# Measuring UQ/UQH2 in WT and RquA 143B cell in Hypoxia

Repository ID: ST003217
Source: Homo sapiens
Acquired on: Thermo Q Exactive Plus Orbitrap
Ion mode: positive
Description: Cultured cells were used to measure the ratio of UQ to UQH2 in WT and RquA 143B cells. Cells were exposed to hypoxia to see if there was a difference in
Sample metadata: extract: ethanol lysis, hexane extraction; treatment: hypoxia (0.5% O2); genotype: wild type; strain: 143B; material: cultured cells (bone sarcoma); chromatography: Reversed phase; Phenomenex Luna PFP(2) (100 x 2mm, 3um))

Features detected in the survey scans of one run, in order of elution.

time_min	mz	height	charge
0.73	677.922	7.9e4	-
0.73	752.788	7.7e4	-
0.73	811.916	7.4e4	-
0.73	906.531	7.0e4	-
0.73	986.524	6.9e4	-
0.73	745.907	6.7e4	-
0.73	879.916	6.6e4	-
0.73	957.903	4.9e4	-
0.73	745.404	4.5e4	-
0.73	887.569	4.4e4	-
0.73	711.413	4.0e4	-
0.73	867.817	1.6e5	1
0.73	600.888	1.5e5	-
0.73	907.330	1.1e5	-
0.73	798.547	1.1e5	-
0.73	949.345	9.4e4	-
0.73	794.492	7.7e4	-
0.73	881.370	7.7e4	-
0.73	847.379	7.3e4	-
0.73	609.933	6.9e4	-
0.73	813.887	6.4e4	-
0.73	779.400	6.1e4	-
0.73	823.641	5.9e4	-
0.73	910.348	4.2e4	-
0.73	876.363	3.7e4	-
0.73	628.859	1.3e5	1
0.73	983.352	9.6e4	-
0.73	873.332	9.3e4	2
0.73	915.370	8.5e4	-
0.73	839.344	7.9e4	-
0.73	913.908	6.8e4	-
0.73	860.594	6.7e4	-
0.73	679.904	5.7e4	-
0.73	608.881	4.8e4	-
0.73	937.338	4.2e4	-
0.73	800.616	4.1e4	-
0.73	618.822	3.9e4	-
0.73	971.831	3.7e4	-
0.74	901.806	1.8e5	-
0.74	918.538	1.7e5	1
0.74	833.815	1.5e5	1
0.74	765.834	1.4e5	1
0.74	905.509	1.3e5	-
0.74	941.321	1.2e5	-
0.74	761.814	1.2e5	-
0.74	696.847	1.1e5	1
0.74	962.832	9.3e4	-
0.74	731.840	8.8e4	1
0.74	894.846	8.8e4	-
0.74	900.813	8.6e4	-
0.74	838.576	8.5e4	-
0.74	805.348	8.2e4	-
0.74	968.809	7.9e4	-
0.74	930.469	7.0e4	-
0.74	663.853	6.5e4	1
0.74	943.808	6.5e4	-
0.74	970.321	6.3e4	-
0.74	611.916	6.3e4	-
0.74	936.315	6.3e4	2
0.74	737.362	6.3e4	-
0.74	826.855	6.2e4	-
0.74	792.844	5.5e4	-
0.74	758.871	5.4e4	-
0.74	944.337	5.1e4	1
0.74	900.565	4.8e4	-
0.74	979.797	4.6e4	-
0.74	737.851	4.6e4	-
0.74	947.912	4.6e4	-
0.74	734.966	4.4e4	-
0.74	926.529	4.2e4	-
0.74	627.011	4.1e4	-
0.74	911.818	4.1e4	-
0.74	799.825	1.1e5	1
0.74	764.832	1.0e5	-
0.74	817.572	7.6e4	-
0.74	666.997	4.6e4	-
0.74	902.329	4.4e4	1
0.74	958.786	4.0e4	-
0.74	634.657	4.0e4	-
0.74	986.795	4.0e4	-
0.74	942.825	3.9e4	-
0.74	703.366	3.9e4	-
0.74	865.564	3.8e4	-
0.74	794.824	3.7e4	-
0.74	844.614	6.5e4	-
0.74	996.823	6.5e4	-
0.74	860.840	6.1e4	-
0.74	771.348	5.5e4	-
0.74	978.333	5.1e4	-
0.74	868.330	4.7e4	-
0.74	903.838	3.8e4	-
0.74	647.460	9.1e4	-
0.74	856.579	7.9e4	-
0.74	919.530	6.9e4	-
0.74	840.551	5.4e4	-
0.74	813.371	5.2e4	-
0.74	773.834	3.8e4	-
0.74	908.834	1.6e5	-
0.74	685.435	1.3e5	1
0.74	970.805	1.2e5	-
